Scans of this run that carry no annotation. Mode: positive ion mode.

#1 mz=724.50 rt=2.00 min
>33%	203.0529,504.9310,446.9767,658.8309,135.0017,462.9465,460.9691,620.8528,520.9166,404.9492,593.0065,542.9086,562.8936,622.8490

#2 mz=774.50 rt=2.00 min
>33%	678.8115,203.0536,446.9728,562.8953,682.8094,664.5419,359.0328,698.7751,564.8838,504.9317,680.8069,716.6283,724.4838,490.6527

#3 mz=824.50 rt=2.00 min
>33%	620.8453,622.8397,738.7599,678.8050,736.7625,636.8312,680.8044,203.0496,638.8163,219.0250,714.7736,682.7900,740.7512,754.7311

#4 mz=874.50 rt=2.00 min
>33%	678.8145,680.8074,694.7803,796.7148,790.8284,203.0499,682.8063,696.7769,814.6931,832.7037,864.8282,738.7505,852.6523,798.7244

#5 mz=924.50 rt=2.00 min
>33%	680.7919,203.0503,678.8112,833.8445,696.7952,810.7515,694.7852,828.6144,832.6565,876.6418,802.3862,757.7004,846.8157,620.8496

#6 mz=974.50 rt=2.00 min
>33%	798.4082,916.8674,830.6766,800.4150,875.8931,851.6875,782.4528,942.7563,680.8212,796.4159,890.7597,954.7772,912.6230,958.5916

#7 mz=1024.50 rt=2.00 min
>33%	930.6249,978.8848,930.7488,1014.8780,948.6799,1008.7470,912.7678,950.7316,1000.7314,1004.7144,986.5112,972.6219,928.7859,784.4484

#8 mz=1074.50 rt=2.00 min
>33%	984.7302,1056.8608,969.8591,966.4941,964.7324,1019.2746,870.6394,968.6378,942.7628,936.6205,896.6719,986.6360,930.7109,1006.6754

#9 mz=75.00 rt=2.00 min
>33%	60.0442,59.0582
8-33%	61.0396
<8%	58.0640,55.0537,53.0023,57.0577,72.0800,53.0381,56.0478,69.0407,70.0632,73.0670,65.0371

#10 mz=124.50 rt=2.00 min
>33%	58.0639,118.0855,84.0793
8-33%	72.0799,59.0709,70.0638,56.0484,55.0535,61.0096,83.0588,60.0430,114.0629
<8%	80.9465,61.0372

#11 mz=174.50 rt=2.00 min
>33%	169.0368,162.1135,157.0981,141.0415,70.0652
8-33%	152.0096,118.0871,135.0038,126.0296,80.9485,130.0876,158.0978,103.0391,170.0403

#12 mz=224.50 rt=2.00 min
>33%	203.0539,135.0033,169.0374,144.1029,191.0188,80.9479
8-33%	205.1606,157.0982,149.0240,204.0551,220.1821,217.1466,145.1039,152.0101

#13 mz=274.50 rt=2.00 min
>33%	149.0217,135.0018,212.9986,234.9802
8-33%	80.9468,203.0521,82.9440,150.9751,150.0244,162.0493,96.9209,258.1107
<8%	164.9199,104.1047

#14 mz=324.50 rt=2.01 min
>33%	135.0013
8-33%	234.9805,203.0511,212.9980,150.9751,270.9591,80.9464,169.0342,162.0478
<8%	136.0047,194.0181,164.9199,191.0393,96.9200

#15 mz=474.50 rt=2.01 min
>33%	234.9829,135.0030,341.0185,270.9586,445.1184
8-33%	429.0919,424.9890,359.0273,342.0202,213.0005,403.0113,150.9766,325.0114,250.9592

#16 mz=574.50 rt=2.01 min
>33%	234.9805,446.9718,135.0015,403.0095,504.9313,270.9580,346.9944,350.8982,359.0291,292.9369,462.9223,540.9124,404.9489,304.9699

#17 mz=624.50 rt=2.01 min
>33%	446.9749,540.9081,610.1879,504.9344,234.9822,462.9281,359.0285,135.0017,355.0693,598.8654,403.0161,270.9617,611.2003,542.9026

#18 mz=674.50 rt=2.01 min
>33%	446.9759,622.8440,504.9370,135.0026,203.0533,462.9297,234.9820,350.9041,359.0316,620.8495
8-33%	482.9579,424.9954,404.9565,658.8318

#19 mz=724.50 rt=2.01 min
>33%	446.9741,203.0506,504.9305,462.9424,620.8485,636.8261,460.9685,638.8188,622.8469,135.0022,359.0269,520.9197,404.9570,658.8192

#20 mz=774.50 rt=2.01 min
>33%	446.9721,504.9394,696.7723,678.7982,680.8069,608.5700,620.8465,698.7689,203.0529,562.8872,564.8987,682.8154,359.0279,488.6537

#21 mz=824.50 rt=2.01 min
>33%	620.8381,622.8439,680.8036,754.7358,806.6630,678.8120,682.8129,638.8323,738.7612,446.9756,203.0509,740.7711,504.9300,774.7449

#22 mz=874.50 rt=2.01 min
>33%	680.8116,798.7128,203.0534,796.7230,765.8742,696.7873,810.8442,678.8206,622.8600,786.8766,740.7678,778.7457,698.7675,688.6666

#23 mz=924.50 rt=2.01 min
>33%	680.8055,796.7256,738.7888,798.7277,734.8618,696.7911,678.8077,869.7426,906.5367,862.8192,922.0070,698.7820,203.0521,870.6129

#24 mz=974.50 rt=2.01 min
>33%	908.7462,900.9204,882.8197,962.7510,752.7857,814.7026,952.7537,740.7617,846.7257,932.8421,766.8556,754.7139,956.8896,920.7703

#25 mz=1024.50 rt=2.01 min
>33%	892.7941,798.7289,917.7916,927.7637,854.6863,926.6373,822.7873,810.6394,968.8021,796.6967,967.7683,944.6166,936.6626,778.7017

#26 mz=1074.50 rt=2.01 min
>33%	1052.7867,1020.7922,962.7659,967.7814,975.8870,950.6394,1012.6204,1058.4869,980.8500,944.7152,918.8309,1006.7838,1072.7301,1070.8163

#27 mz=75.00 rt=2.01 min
>33%	60.0431,59.0579
8-33%	61.0391
<8%	57.0556,55.0525,72.0789,58.0633,56.0494,73.0630,53.0005,70.0629,69.0420,53.0377,71.0644

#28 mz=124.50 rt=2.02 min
>33%	58.0651,118.0862
8-33%	84.0799,70.0648,59.0710,72.0797,56.0497,55.0537,61.0105,60.0446,71.0559
<8%	121.0343,80.9457,83.0599

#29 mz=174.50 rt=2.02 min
>33%	169.0354,162.1124,70.0650,157.0975,141.0409
8-33%	152.0096,118.0871,126.0307,135.0026,84.0810,80.9482,85.0289,60.0816,56.0492

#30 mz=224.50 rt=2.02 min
>33%	203.0531,135.0026,169.0352,144.1016,191.0175,205.1582
8-33%	80.9482,145.1022,212.9987,157.0972,220.1824,82.9453,204.0555,219.1756

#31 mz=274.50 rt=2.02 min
>33%	149.0223,135.0012,212.9986,80.9464
8-33%	234.9799,203.0507,82.9433,150.9767,150.0258,162.0491,104.1049,258.1086,164.9200,96.9194

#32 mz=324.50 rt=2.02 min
>33%	135.0026
8-33%	234.9817,203.0529,270.9614,212.9999,80.9474,169.0366,150.9768,162.0501
<8%	194.0219,164.9196,191.0381,272.9590,136.0048

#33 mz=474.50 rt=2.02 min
>33%	234.9828,135.0024,270.9610,341.0188,445.1192
8-33%	424.9893,292.9406,429.0889,359.0296,403.0123,304.9775,212.9991,150.9758,346.9980

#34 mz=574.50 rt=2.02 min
>33%	234.9799,135.0009,446.9749,482.9466,540.9094,359.0297,462.9257,403.0094,292.9400,424.9975,520.9184,270.9565
8-33%	404.9578,504.9332

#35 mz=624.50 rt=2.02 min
>33%	446.9768,610.1847,234.9831,540.9094,504.9327,135.0036,270.9596,562.8950,350.8994,404.9514,355.0710,359.0326,462.9408,403.0066

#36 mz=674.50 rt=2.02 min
>33%	446.9764,462.9424,234.9823,135.0037,350.9049,504.9374,359.0310,346.9991
8-33%	622.8501,404.9517,304.9772,203.0534,562.8966,658.8261

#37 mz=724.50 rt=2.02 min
>33%	504.9247,446.9679,462.9446,620.8452,656.8184,203.0527,520.8973,359.0301,404.9494,674.8003,135.0012,658.8174,562.8922,672.8075

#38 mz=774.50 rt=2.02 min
>33%	680.8055,446.9745,678.8061,694.7696,696.7806,504.9298,359.0294,550.6093,203.0503,608.5710,488.6542,636.8140,562.8803,546.6050

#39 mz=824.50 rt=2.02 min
>33%	622.8446,680.8055,620.8496,203.0498,696.7826,754.7479,682.7918,752.7505,219.0269,738.7614,638.8241,678.8096,736.7710,800.7250

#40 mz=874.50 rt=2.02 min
>33%	850.6772,682.8076,680.7971,804.8792,203.0535,752.7450,678.8177,830.7830,798.7240,808.7313,822.7614,814.6971,833.6949,848.8484

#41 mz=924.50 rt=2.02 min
>33%	680.8099,872.6386,696.7708,814.6775,796.7427,906.7948,620.8575,870.6862,921.9623,798.7234,718.9354,868.8453,832.7033,922.6992

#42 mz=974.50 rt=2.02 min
>33%	898.6636,964.7744,782.4337,914.6301,912.6442,962.6437,784.8214,904.8258,680.8055,800.4006,891.4907,950.7396,710.9246,878.8762

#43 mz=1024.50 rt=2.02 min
>33%	796.4229,782.4384,928.7662,924.8453,908.7250,919.5981,912.7034,678.8105,798.4210,956.6198,942.9039,820.7137,810.6753,1020.6233

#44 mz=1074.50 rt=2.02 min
>33%	992.7701,1056.8027,1053.7303,1072.8864,1046.8123,1044.2551,960.7191,1024.7025,948.6545,928.9039,1006.7090,1046.7128,1052.7651,1031.7793

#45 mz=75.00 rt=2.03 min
>33%	60.0447,59.0594
8-33%	61.0396
<8%	55.0555,58.0653,70.0638,72.0813,57.0565,59.8589,53.0017,56.0495,69.0457,63.9988,53.0387

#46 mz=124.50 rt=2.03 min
>33%	58.0647,118.0868,84.0801
8-33%	72.0806,70.0647,59.0714,56.0487,60.0449,114.0670,55.0543,61.0101
<8%	104.1084,119.0369,80.9491

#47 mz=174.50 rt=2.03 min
>33%	169.0360,162.1131,70.0640,157.0976,141.0398,152.0096,118.0852
8-33%	135.0019,85.0278,103.0371,84.0802,160.0976,126.0294,80.9461

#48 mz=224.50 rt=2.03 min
>33%	135.0014,203.0516,169.0344,144.1005,80.9460,191.0159
8-33%	205.1579,149.0228,145.1015,157.0965,82.9434,96.9205,141.0393,220.1817

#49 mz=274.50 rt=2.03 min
>33%	149.0223,135.0023,80.9465,212.9990
8-33%	234.9810,203.0539,82.9441,162.0486,164.9222,104.1063,150.9755,96.9215,258.1065,150.0240

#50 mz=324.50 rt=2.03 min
>33%	135.0032
8-33%	234.9823,203.0530,270.9614,213.0013,80.9479,150.9775,162.0512
<8%	169.0362,164.9215,194.0223,301.1430,136.0070,191.0405

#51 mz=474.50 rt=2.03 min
>33%	234.9791,135.0005,445.1194,270.9550,424.9922,341.0166
8-33%	359.0276,429.0909,403.0073,404.9529,212.9966,292.9386,460.9691,304.9730

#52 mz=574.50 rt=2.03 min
>33%	234.9807,135.0025,446.9757,403.0103,359.0294,350.8965,270.9580
8-33%	424.9951,346.9928,292.9382,404.9521,462.9295,504.9297,540.9045

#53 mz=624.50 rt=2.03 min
>33%	446.9686,610.1875,234.9810,540.9053,135.0017,611.1808,504.9305,350.9000,355.0693,203.0523,542.9105,404.9529,403.0075,270.9606

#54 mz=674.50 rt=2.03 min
>33%	446.9742,462.9360,580.8411,578.8576,562.8898,504.9337,359.0282,135.0019,620.8497,564.8915,404.9537,616.8420,350.9022,658.8325

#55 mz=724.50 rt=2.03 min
>33%	203.0509,656.8272,504.9315,638.8124,462.9454,620.8528,446.9710,636.8279,359.0341,622.8334,678.8005,658.8282,674.7964,660.8188

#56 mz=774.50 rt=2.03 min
>33%	680.8000,678.8146,562.8965,694.7898,696.7701,578.8704,203.0530,446.9724,490.6516,359.0317,682.5015,548.6145,684.4883,606.5598

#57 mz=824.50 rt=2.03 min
>33%	754.7293,620.8491,694.7830,622.8415,740.7540,680.8032,696.7883,682.8168,738.7543,774.7272,714.7847,718.6123,678.8152,203.0515

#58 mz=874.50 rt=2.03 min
>33%	680.8199,678.8140,636.8342,806.7949,203.0542,622.8520,826.7089,696.7761,662.6488,832.6981,730.8348,682.8020,802.8786,812.7199

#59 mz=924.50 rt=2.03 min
>33%	796.7147,822.8037,678.7984,798.7168,680.8033,834.7067,856.6978,736.7636,858.7745,810.7504,832.6673,734.8916,716.9257,219.0248

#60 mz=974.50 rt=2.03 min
>33%	854.6742,888.6331,886.7932,941.7646,796.7225,880.8715,870.6868,884.7896,939.8967,812.6636,754.7438,922.9000,922.7382,918.7964

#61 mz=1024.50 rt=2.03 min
>33%	824.7195,800.4509,782.4468,949.7274,780.4313,870.9601,964.7865,904.5835,948.6268,762.8346,778.5863,918.8403,837.7304,974.6251

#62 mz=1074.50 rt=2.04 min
>33%	1008.6041,1040.7069,968.6692,1038.8586,1066.3954,1054.8789,1060.5613,1052.5593,1020.6056,1005.6487,980.8724,870.7684,961.8073,953.7568

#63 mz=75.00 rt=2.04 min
>33%	60.0430,59.0583
8-33%	61.0387
<8%	55.0527,58.0662,56.0511,70.0648,72.0811,69.0424,53.0017,59.8608,57.0558,65.0397,58.8796

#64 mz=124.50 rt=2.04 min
>33%	58.0648,118.0865,84.0803
8-33%	59.0717,72.0807,70.0652,56.0493,84.0448,55.0538,119.0340,60.0444,61.0093,114.0666,80.9473

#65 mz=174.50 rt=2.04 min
>33%	169.0340,162.1108,157.0949,70.0640,141.0387,152.0073
8-33%	118.0839,135.0013,85.0268,103.0367,130.0851,170.0358,126.0275,80.9459

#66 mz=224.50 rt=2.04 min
>33%	203.0513,135.0019,169.0347,144.1011,80.9475,191.0157,205.1577
8-33%	149.0236,145.1025,82.9447,157.0958,177.1276,70.0652,141.0408

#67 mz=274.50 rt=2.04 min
>33%	149.0231,135.0021,80.9472,212.9994,234.9813
8-33%	203.0529,82.9442,150.9765,96.9208,258.1123,104.1063,162.0496,164.9208,221.0196

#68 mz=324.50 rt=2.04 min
>33%	135.0030
8-33%	234.9829,203.0538,213.0008,270.9601,80.9477,150.9773,169.0356,162.0502,164.9217,159.0296
<8%	194.0236,136.0082,191.0415

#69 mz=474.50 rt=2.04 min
>33%	234.9800,135.0015,341.0160,445.1193,270.9594,424.9883
8-33%	429.0877,250.9539,359.0248,304.9738,403.0073,342.0163,212.9964,460.9678

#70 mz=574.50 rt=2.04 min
>33%	135.0027,234.9812,446.9754,403.0147,482.9532,350.9001,359.0312,270.9620,250.9552,518.9336,352.8987
8-33%	292.9412,315.0057,346.9975

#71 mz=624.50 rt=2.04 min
>33%	446.9749,610.1824,540.9042,135.0024,234.9827,504.9298,355.0663,542.9110,611.1786,359.0274,404.9553,600.8619,598.8693,562.8911

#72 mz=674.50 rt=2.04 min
>33%	446.9697,504.9290,462.9330,135.0006,359.0291,234.9799,622.8417,620.8432,404.9515
8-33%	562.8909,580.8423,350.8978,578.8769,304.9760

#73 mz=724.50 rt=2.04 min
>33%	504.9313,446.9616,638.8250,562.8815,620.8491,462.9578,460.9728,622.8585,359.0297,658.8281,203.0493,674.7977,636.8295,135.0005

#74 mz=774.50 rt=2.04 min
>33%	696.7818,680.8082,446.9728,694.7787,578.8513,359.0321,758.2385,678.8093,203.0548,682.8135,608.5719,714.8125,752.7829,624.8531

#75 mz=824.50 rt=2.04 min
>33%	620.8395,680.8137,682.8032,622.8509,738.7712,678.8076,203.0527,754.7411,696.7817,694.7757,772.7544,812.5498,660.8152,730.9111

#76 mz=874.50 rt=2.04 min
>33%	680.7952,678.8186,622.8595,203.0503,814.7012,866.7917,738.7645,820.5759,794.7392,637.8428,816.5591,682.7991,696.7690,768.8943

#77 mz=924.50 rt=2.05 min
>33%	678.8116,680.7960,814.7098,696.7802,738.7639,852.6947,766.7488,796.7096,919.8290,906.7585,832.6619,834.5736,736.7560,682.8018

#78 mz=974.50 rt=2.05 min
>33%	848.8015,958.6879,922.7805,802.4027,809.8291,900.8751,958.3388,782.4366,963.6903,886.6407,927.6077,903.7032,871.7515,874.6197

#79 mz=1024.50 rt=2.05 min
>33%	796.7177,928.6296,1014.7399,930.5959,976.6025,782.4426,996.4446,1012.7591,944.6200,924.6719,946.7422,942.5957,948.6783,928.7822

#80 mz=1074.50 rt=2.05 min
>33%	1020.6898,926.7028,1050.7124,852.7160,892.6147,944.8066,854.6764,968.7157,1017.6694,980.7537,1058.6296,1046.5842,991.1218,1062.5634

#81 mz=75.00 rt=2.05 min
>33%	60.0444,59.0587
8-33%	61.0401,58.0641
<8%	55.0548,53.0023,70.0656,57.0575,72.0812,69.0424,56.0484,53.0404,65.0380,73.0655

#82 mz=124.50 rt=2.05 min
>33%	58.0641,118.0850
8-33%	84.0794,119.0340,59.0707,70.0640,72.0798,84.0439,56.0488,60.0434,114.0663,55.0535,110.0342,83.0592

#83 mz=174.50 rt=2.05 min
>33%	169.0361,162.1126,70.0651,157.0978,141.0411
8-33%	152.0094,118.0864,135.0036,103.0402,80.9485,85.0293,60.0805,84.0806,59.0616

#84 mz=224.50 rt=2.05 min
>33%	203.0516,135.0021,169.0345,144.1010,80.9475,191.0175,205.1589
8-33%	149.0221,82.9456,220.1822,157.0964,212.9981,145.1016,219.1770

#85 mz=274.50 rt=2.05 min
>33%	149.0229,135.0024,213.0000,80.9474,234.9810
8-33%	203.0525,82.9440,150.0261,150.9758,258.1112,162.0497,96.9218,104.1069,164.9203

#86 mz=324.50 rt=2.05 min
>33%	135.0021
8-33%	234.9807,203.0518,270.9611,212.9991,80.9470,150.9766,169.0350,159.0268,164.9208
<8%	162.0498,136.0066,191.0380,194.0225

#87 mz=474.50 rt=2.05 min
>33%	135.0025,234.9811,341.0185,270.9587,445.1159,424.9909,429.0858,359.0302
8-33%	403.0073,304.9761,286.9325,292.9373,150.9750,342.0210

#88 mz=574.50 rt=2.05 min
>33%	403.0078,540.9045,234.9818,135.0010,446.9731,359.0287,462.9507,270.9649,424.9874,520.9037,350.8944,542.9080,482.9458,516.9631

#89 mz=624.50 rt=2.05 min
>33%	610.1824,446.9716,611.1846,540.9072,600.8568,598.8622,135.0014,355.0689,562.8936,504.9304,612.1819,234.9796,578.8719,359.0305

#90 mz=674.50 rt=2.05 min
>33%	446.9705,135.0019,580.8458,203.0529,542.9047,656.8278,462.9437,404.9493,658.8251,424.9919,350.8967,359.0344,562.8843,482.9505

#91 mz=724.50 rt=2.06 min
>33%	404.9503,446.9763,462.9352,460.9719,359.0310,620.8576,504.9349,203.0533,636.8333,658.8065,678.8044,135.0018,638.8257,564.8966

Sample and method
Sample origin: Homo sapiens
Instrument: TripleTOF 5600+
Method: SWATH positive mode
Material: serum
Clinical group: NASH with hepatocellular carcinoma
Data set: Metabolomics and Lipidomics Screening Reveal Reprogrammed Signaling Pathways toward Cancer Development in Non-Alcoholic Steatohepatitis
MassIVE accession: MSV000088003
